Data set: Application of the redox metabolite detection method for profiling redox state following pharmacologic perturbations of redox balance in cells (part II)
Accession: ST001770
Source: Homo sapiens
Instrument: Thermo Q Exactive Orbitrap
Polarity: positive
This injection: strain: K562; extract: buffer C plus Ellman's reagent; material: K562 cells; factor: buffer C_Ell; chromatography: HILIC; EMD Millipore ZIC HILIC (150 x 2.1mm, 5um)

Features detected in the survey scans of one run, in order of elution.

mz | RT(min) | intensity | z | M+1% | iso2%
670.205 | 2.03 | 3.6e5 | - | - | -
249.184 | 2.03 | 3.5e5 | - | - | -
274.273 | 2.03 | 3.1e5 | - | - | -
300.289 | 2.07 | 1.0e6 | - | - | -
73.065 | 2.07 | 9.4e5 | - | - | -
228.195 | 2.07 | 6.0e5 | - | - | -
237.196 | 2.07 | 5.9e5 | - | - | -
226.180 | 2.07 | 5.7e5 | - | - | -
432.310 | 2.07 | 3.7e5 | - | - | -
414.299 | 2.07 | 3.7e5 | - | - | -
282.278 | 2.07 | 3.1e5 | - | - | -
495.378 | 2.07 | 2.8e5 | - | - | -
544.339 | 2.07 | 2.7e5 | - | - | -
308.169 | 2.07 | 1.6e5 | - | - | -
211.144 | 2.10 | 8.4e5 | - | - | -
809.587 | 2.10 | 7.2e5 | - | - | -
244.190 | 2.10 | 5.5e5 | - | - | -
193.143 | 2.10 | 4.8e5 | - | - | -
837.552 | 2.10 | 3.9e5 | - | - | -
117.091 | 2.10 | 3.8e5 | - | - | -
464.373 | 2.10 | 3.7e5 | - | - | -
459.067 | 2.10 | 3.4e5 | - | - | -
867.563 | 2.10 | 3.1e5 | - | - | -
791.623 | 2.10 | 2.9e5 | - | - | -
839.595 | 2.10 | 2.8e5 | - | - | -
681.843 | 2.10 | 2.5e5 | 3 | 177 | -
798.597 | 2.10 | 2.5e5 | - | - | -
289.248 | 2.10 | 2.4e5 | - | - | -
183.101 | 2.14 | 6.8e5 | - | - | -
327.201 | 2.14 | 3.2e5 | - | - | -
122.096 | 2.14 | 2.9e5 | - | - | -
848.621 | 2.14 | 2.7e5 | - | - | -
115.123 | 2.14 | 2.2e5 | - | - | -
833.587 | 2.14 | 2.1e5 | - | - | -
742.536 | 2.14 | 2.1e5 | - | - | -
450.351 | 2.14 | 2.0e5 | - | - | -
643.149 | 2.14 | 1.8e5 | - | - | -
516.008 | 2.18 | 4.3e5 | - | - | -
219.112 | 2.18 | 4.1e5 | - | - | -
138.102 | 2.18 | 3.7e5 | - | - | -
159.149 | 2.18 | 3.6e5 | - | - | -
245.128 | 2.18 | 2.6e5 | - | - | -
740.554 | 2.18 | 2.1e5 | - | - | -
701.190 | 2.18 | 2.0e5 | - | - | -
879.599 | 2.18 | 1.6e5 | - | - | -
729.559 | 2.18 | 1.3e5 | - | - | -
380.255 | 2.21 | 5.4e5 | - | - | -
125.090 | 2.21 | 3.8e5 | - | - | -
619.162 | 2.21 | 3.2e5 | 1 | 39 | -
197.128 | 2.21 | 2.3e5 | - | - | -
177.127 | 2.21 | 2.0e5 | - | - | -
760.675 | 2.21 | 1.8e5 | - | - | -
320.242 | 2.21 | 1.7e5 | - | - | -
721.205 | 2.21 | 1.6e5 | - | - | -
798.634 | 2.21 | 1.4e5 | - | - | -
192.159 | 2.25 | 9.8e5 | - | - | -
550.162 | 2.25 | 7.9e5 | - | - | -
196.097 | 2.25 | 7.1e5 | - | - | -
601.268 | 2.25 | 5.3e5 | - | - | -
202.086 | 2.25 | 4.4e5 | - | - | -
757.554 | 2.25 | 3.0e5 | - | - | -
356.279 | 2.25 | 2.6e5 | - | - | -
145.170 | 2.25 | 2.3e5 | - | - | -
776.607 | 2.25 | 1.7e5 | - | - | -
142.123 | 2.25 | 1.6e5 | - | - | -
136.076 | 2.25 | 1.5e5 | - | - | -
72.081 | 2.25 | 1.4e5 | - | - | -
184.060 | 2.28 | 9.6e5 | - | - | -
454.109 | 2.28 | 8.9e5 | - | - | -
878.595 | 2.28 | 3.0e5 | - | - | -
843.663 | 2.28 | 2.6e5 | - | - | -
182.165 | 2.28 | 2.1e5 | - | - | -
274.201 | 2.28 | 1.5e5 | - | - | -
862.629 | 2.28 | 1.4e5 | - | - | -
87.735 | 2.28 | 1.2e5 | - | - | -
786.673 | 2.28 | 1.0e5 | - | - | -
728.519 | 2.28 | 1.0e5 | - | - | -
204.123 | 2.32 | 3.5e5 | - | - | -
194.084 | 2.32 | 2.3e5 | - | - | -
796.580 | 2.32 | 1.5e5 | - | - | -
133.086 | 2.32 | 1.4e5 | - | - | -
440.267 | 2.32 | 1.3e5 | - | - | -
308.206 | 2.32 | 7.8e4 | - | - | -
212.149 | 2.36 | 4.0e5 | - | - | -
296.135 | 2.36 | 2.3e5 | - | - | -
177.112 | 2.36 | 2.1e5 | - | - | -
799.542 | 2.36 | 1.4e5 | - | - | -
172.152 | 2.36 | 8.5e4 | - | - | -
241.184 | 2.39 | 1.4e5 | - | - | -
755.537 | 2.39 | 1.3e5 | - | - | -
147.092 | 2.39 | 9.8e4 | - | - | -
130.086 | 2.39 | 7.2e4 | - | - | -
798.539 | 2.43 | 2.6e5 | - | - | -
267.145 | 2.43 | 2.2e5 | - | - | -
576.410 | 2.43 | 1.1e5 | - | - | -
760.675 | 2.43 | 1.0e5 | - | - | -
308.069 | 2.43 | 8.7e4 | - | - | -
482.404 | 2.43 | 7.0e4 | - | - | -
157.170 | 2.43 | 6.2e4 | - | - | -
127.039 | 2.46 | 7.6e5 | - | - | -
158.117 | 2.46 | 2.5e5 | - | - | -
205.086 | 2.46 | 1.3e5 | - | - | -
136.021 | 2.46 | 1.3e5 | - | - | -
178.086 | 2.46 | 1.2e5 | - | - | -
169.133 | 2.46 | 9.7e4 | - | - | -
722.508 | 2.46 | 8.8e4 | - | - | -
376.060 | 2.46 | 7.8e4 | - | - | -
114.111 | 2.50 | 7.0e4 | - | - | -
197.081 | 2.54 | 3.4e5 | - | - | -
119.085 | 2.54 | 1.4e5 | - | - | -
125.107 | 2.54 | 1.3e5 | - | - | -
144.138 | 2.54 | 1.1e5 | - | - | -
265.179 | 2.54 | 7.4e4 | - | - | -
188.128 | 2.57 | 1.4e5 | - | - | -
87.623 | 2.57 | 1.3e5 | - | - | -
208.097 | 2.57 | 1.3e5 | - | - | -
138.091 | 2.57 | 1.1e5 | - | - | -
172.097 | 2.57 | 9.7e4 | - | - | -
444.331 | 2.57 | 9.2e4 | - | - | -
172.169 | 2.57 | 9.0e4 | - | - | -
392.287 | 2.57 | 8.0e4 | - | - | -
208.016 | 2.57 | 7.0e4 | - | - | -
338.341 | 2.61 | 7.0e5 | 1 | 20 | -
515.169 | 2.61 | 5.5e5 | 1 | 29 | -
229.154 | 2.61 | 2.8e5 | - | - | -
125.071 | 2.61 | 2.7e5 | - | - | -
568.991 | 2.61 | 2.0e5 | - | - | -
191.164 | 2.61 | 1.6e5 | - | - | -
402.357 | 2.61 | 1.5e5 | - | - | -
455.113 | 2.61 | 9.5e4 | - | - | -
300.201 | 2.61 | 9.3e4 | - | - | -
172.152 | 2.61 | 9.2e4 | - | - | -
344.227 | 2.61 | 8.2e4 | - | - | -
93.037 | 2.64 | 5.0e5 | - | - | -
123.092 | 2.64 | 1.7e5 | - | - | -
91.054 | 2.64 | 1.3e5 | - | - | -
142.123 | 2.64 | 1.1e5 | - | - | -
211.200 | 2.64 | 8.9e4 | - | - | -
368.163 | 2.64 | 6.8e4 | - | - | -
203.183 | 2.64 | 6.3e4 | - | - | -
196.154 | 2.68 | 6.5e5 | - | - | -
89.060 | 2.68 | 4.0e5 | - | - | -
188.055 | 2.68 | 1.6e5 | - | - | -
100.076 | 2.68 | 1.4e5 | - | - | -
158.137 | 2.68 | 9.3e4 | - | - | -
75.093 | 2.68 | 8.6e4 | - | - | -
260.185 | 2.72 | 5.0e5 | - | - | -
431.036 | 2.72 | 4.4e5 | 1 | 18 | -
170.045 | 2.72 | 2.8e5 | - | - | -
251.123 | 2.72 | 2.2e5 | - | - | -
298.113 | 2.72 | 2.0e5 | - | - | -
76.039 | 2.72 | 1.7e5 | - | - | -
114.066 | 2.72 | 1.0e5 | - | - | -
252.180 | 2.72 | 9.3e4 | - | - | -
206.139 | 2.72 | 8.7e4 | - | - | -
74.060 | 2.72 | 8.2e4 | - | - | -
159.117 | 2.72 | 8.2e4 | - | - | -
350.326 | 2.72 | 7.6e4 | - | - | -
84.285 | 2.72 | 6.3e4 | - | - | -
84.509 | 2.75 | 8.4e5 | - | - | -
211.107 | 2.75 | 2.1e5 | - | - | -
509.184 | 2.75 | 1.6e5 | - | - | -
280.175 | 2.75 | 1.5e5 | - | - | -
222.079 | 2.75 | 1.3e5 | - | - | -
217.107 | 2.75 | 1.2e5 | - | - | -
399.249 | 2.75 | 1.2e5 | - | - | -
199.169 | 2.75 | 1.1e5 | - | - | -
725.556 | 2.75 | 9.2e4 | - | - | -
119.090 | 2.75 | 9.0e4 | - | - | -
800.650 | 2.75 | 8.5e4 | - | - | -
761.991 | 2.75 | 8.3e4 | - | - | -
120.056 | 2.75 | 8.3e4 | - | - | -
296.098 | 2.79 | 4.3e5 | - | - | -
86.060 | 2.79 | 1.9e5 | - | - | -
169.097 | 2.79 | 1.6e5 | - | - | -
576.410 | 2.79 | 1.3e5 | - | - | -
298.074 | 2.79 | 1.1e5 | - | - | -
181.108 | 2.79 | 1.1e5 | - | - | -
181.097 | 2.79 | 9.3e4 | - | - | -
289.248 | 2.79 | 9.0e4 | - | - | -
476.394 | 2.79 | 8.0e4 | - | - | -
175.119 | 2.82 | 4.2e5 | - | - | -
342.212 | 2.82 | 2.0e5 | - | - | -
290.153 | 2.82 | 1.7e5 | - | - | -
740.555 | 2.82 | 8.8e4 | - | - | -
245.095 | 2.86 | 5.1e5 | - | - | -
314.180 | 2.86 | 3.7e5 | - | - | -
402.177 | 2.86 | 1.7e5 | - | - | -
244.263 | 2.86 | 1.5e5 | - | - | -
333.334 | 2.86 | 1.2e5 | - | - | -
308.952 | 2.86 | 1.1e5 | - | - | -
325.143 | 2.86 | 9.7e4 | - | - | -
284.934 | 2.86 | 9.7e4 | - | - | -
177.113 | 2.86 | 9.4e4 | - | - | -
300.169 | 2.86 | 8.1e4 | - | - | -
158.165 | 2.86 | 7.8e4 | - | - | -
770.565 | 2.86 | 6.5e4 | - | - | -
304.299 | 2.90 | 2.3e5 | - | - | -
279.101 | 2.90 | 2.2e5 | - | - | -
420.318 | 2.90 | 2.0e5 | - | - | -
